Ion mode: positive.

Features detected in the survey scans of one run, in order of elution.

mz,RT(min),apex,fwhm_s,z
167.013,0.07,1.8e4,7,-
185.023,0.07,8.6e3,5,-
81.521,0.08,3.4e3,6,-
172.957,0.08,2.9e3,12,-
126.102,0.08,2.5e3,7,-
129.980,0.09,4.2e3,9,-
357.086,0.09,2.8e3,3,-
282.910,0.10,2.4e3,3,-
102.013,0.11,2.6e3,3,-
220.169,0.12,3.9e3,9,-
271.916,0.12,3.9e3,3,-
218.151,0.14,1.5e4,3,-
176.555,0.15,4.9e3,11,-
241.983,0.19,3.4e3,3,-
185.116,0.20,6.5e3,7,-
218.154,0.21,1.4e4,3,-
126.989,0.22,3.7e3,4,-
230.893,0.22,3.5e3,2,-
261.901,0.23,2.5e3,4,-
255.010,0.23,3.1e3,14,-
241.979,0.24,2.9e3,3,-
249.918,0.24,2.5e3,4,-
132.903,0.25,2.4e3,10,-
216.086,0.25,3.0e3,4,-
301.115,0.26,1.0e4,1,-
303.114,0.26,7.7e3,1,-
296.122,0.26,4.3e3,2,-
279.910,0.26,3.4e3,14,1
305.150,0.26,1.8e4,1,-
259.143,0.26,1.4e4,1,-
322.142,0.26,7.0e3,1,-
307.146,0.26,6.8e3,1,-
98.961,0.26,6.2e3,2,-
299.114,0.26,4.3e3,1,-
271.920,0.26,4.1e3,2,-
263.131,0.26,3.0e3,1,-
324.137,0.26,2.4e3,2,-
293.122,0.27,1.2e4,3,1
271.916,0.27,3.9e3,4,-
236.999,0.27,3.5e3,1,-
100.956,0.27,2.8e3,3,-
191.942,0.27,2.4e3,6,-
85.089,0.27,4.0e3,2,-
216.089,0.27,2.6e3,3,-
304.168,0.27,2.6e3,2,-
231.907,0.28,3.5e3,3,-
307.147,0.30,8.3e3,2,-
141.139,0.30,6.2e3,3,-
230.889,0.30,4.3e3,8,-
309.943,0.30,2.4e3,11,-
273.955,0.30,1.8e4,5,-
216.953,0.30,1.2e4,2,-
303.114,0.30,7.7e3,1,-
274.968,0.30,7.5e3,2,-
126.997,0.30,6.8e3,2,-
145.007,0.30,6.0e3,2,-
168.566,0.30,5.9e3,2,-
300.079,0.30,5.8e3,2,-
168.026,0.30,4.7e3,2,-
186.037,0.30,3.9e3,2,-
204.046,0.30,3.3e3,2,-
177.573,0.30,2.6e3,2,-
282.068,0.30,2.6e3,2,-
151.036,0.31,1.9e4,2,-
82.014,0.31,1.7e4,2,-
169.047,0.31,1.2e4,1,-
146.031,0.31,1.2e4,2,-
262.010,0.31,9.4e3,1,-
232.930,0.31,7.4e3,13,-
323.094,0.31,6.7e3,2,-
341.103,0.31,5.6e3,2,-
256.954,0.31,5.4e3,2,-
302.040,0.31,4.5e3,1,-
230.893,0.31,4.4e3,3,-
159.561,0.31,4.3e3,2,-
149.953,0.31,4.0e3,2,-
263.935,0.31,3.9e3,2,-
239.035,0.31,3.4e3,2,-
73.531,0.31,3.2e3,2,-
153.033,0.31,2.9e3,1,-
83.014,0.31,2.5e3,2,-
342.108,0.31,2.4e3,2,-
299.043,0.31,7.0e3,1,-
328.901,0.31,2.6e3,2,-
84.080,0.32,1.2e4,1,-
171.151,0.32,5.9e3,3,-
185.115,0.32,5.6e3,1,-
316.308,0.32,4.1e3,2,-
158.166,0.32,3.3e3,2,-
389.024,0.32,1.9e4,1,-
408.923,0.32,1.4e4,1,-
218.154,0.32,1.4e4,2,-
525.000,0.32,1.2e4,1,-
356.912,0.32,1.0e4,2,-
169.095,0.32,1.0e4,1,-
321.036,0.32,8.2e3,1,-
476.913,0.32,6.5e3,1,-
540.976,0.32,6.3e3,1,-
612.890,0.32,5.4e3,1,-
544.902,0.32,4.8e3,1,-
440.874,0.33,1.9e4,1,-
492.890,0.33,1.4e4,1,-
320.872,0.33,1.3e4,2,-
628.863,0.33,1.2e4,1,-
479.004,0.33,1.2e4,2,-
644.840,0.33,1.2e4,1,-
560.879,0.33,1.2e4,2,-
508.864,0.33,1.1e4,2,-
576.850,0.33,9.9e3,2,-
696.857,0.33,9.9e3,1,-
712.825,0.33,9.7e3,1,-
599.008,0.33,9.3e3,1,-
614.981,0.33,9.2e3,2,-
764.844,0.33,8.3e3,1,-
780.812,0.33,6.9e3,1,-
456.850,0.33,6.6e3,2,-
832.830,0.33,5.9e3,1,-
848.804,0.33,5.8e3,1,-
750.956,0.33,5.6e3,1,-
660.813,0.33,5.3e3,2,-
372.886,0.33,5.1e3,2,-
728.799,0.33,5.0e3,1,-
524.838,0.33,4.9e3,2,-
818.949,0.33,4.7e3,1,-
177.061,0.33,4.4e3,1,-
592.825,0.33,4.0e3,1,-
411.016,0.33,4.0e3,1,-
178.059,0.33,3.8e3,3,-
336.845,0.33,3.5e3,1,-
209.049,0.33,3.0e3,1,-
682.804,0.33,1.9e4,1,-
326.889,0.33,1.7e4,1,-
188.176,0.33,1.7e4,2,-
200.042,0.33,1.7e4,2,-
464.866,0.33,1.6e4,1,-
90.976,0.33,1.6e4,2,-
216.017,0.33,1.5e4,2,-
990.797,0.33,1.4e4,1,-
359.002,0.33,1.2e4,2,-
223.026,0.33,1.2e4,1,-
448.890,0.33,1.2e4,1,-
906.838,0.33,1.1e4,1,-
562.968,0.33,1.1e4,2,-
396.877,0.33,8.8e3,1,-
532.855,0.33,8.2e3,1,-
294.941,0.33,8.2e3,1,-
380.902,0.33,7.6e3,1,-
480.838,0.33,7.4e3,1,-
668.831,0.33,7.1e3,2,-
124.922,0.33,7.1e3,1,-
584.870,0.33,5.7e3,1,-
630.957,0.33,4.4e3,1,-
189.162,0.33,4.1e3,1,-
760.833,0.33,4.0e3,1,-
351.991,0.33,3.9e3,1,-
776.805,0.33,3.3e3,1,-
539.986,0.33,3.2e3,1,-
491.035,0.33,3.1e3,1,-
206.887,0.34,1.0e4,1,-
251.032,0.34,1.0e4,1,-
355.061,0.34,9.0e3,1,-
575.000,0.34,5.9e3,1,-
491.892,0.34,5.1e3,2,-
860.769,0.34,2.7e3,1,-
165.987,0.34,1.3e4,1,-
150.014,0.34,1.1e4,2,-
181.962,0.34,8.3e3,1,-
197.101,0.34,7.1e3,2,-
120.004,0.34,6.8e3,1,-
134.019,0.34,6.2e3,1,-
179.091,0.34,4.8e3,3,-
213.075,0.34,4.3e3,2,-
504.855,0.34,2.4e3,2,-
185.959,0.35,1.1e4,2,-
228.038,0.35,1.0e4,1,-
221.020,0.35,7.4e3,1,-
196.878,0.35,5.2e3,2,-
164.930,0.35,1.9e4,2,-
156.077,0.35,1.4e4,1,-
180.904,0.35,1.3e4,2,-
169.059,0.35,1.2e4,1,-
137.071,0.35,1.2e4,2,-
331.115,0.35,1.2e4,2,-
110.071,0.35,9.6e3,1,-
347.088,0.35,9.3e3,2,-
332.990,0.35,8.0e3,3,-
151.048,0.35,7.9e3,2,-
399.146,0.35,7.9e3,1,-
164.030,0.35,7.4e3,2,-
205.067,0.35,6.4e3,2,-
189.135,0.35,2.9e3,1,-
369.069,0.35,2.7e3,2,-
192.026,0.36,1.9e4,2,-
346.034,0.36,1.1e4,2,-
283.020,0.36,9.1e3,3,-
152.032,0.36,8.8e3,2,-
289.947,0.36,7.4e3,1,-
147.077,0.36,6.8e3,1,-
333.968,0.36,6.0e3,1,-
533.083,0.36,5.4e3,2,-
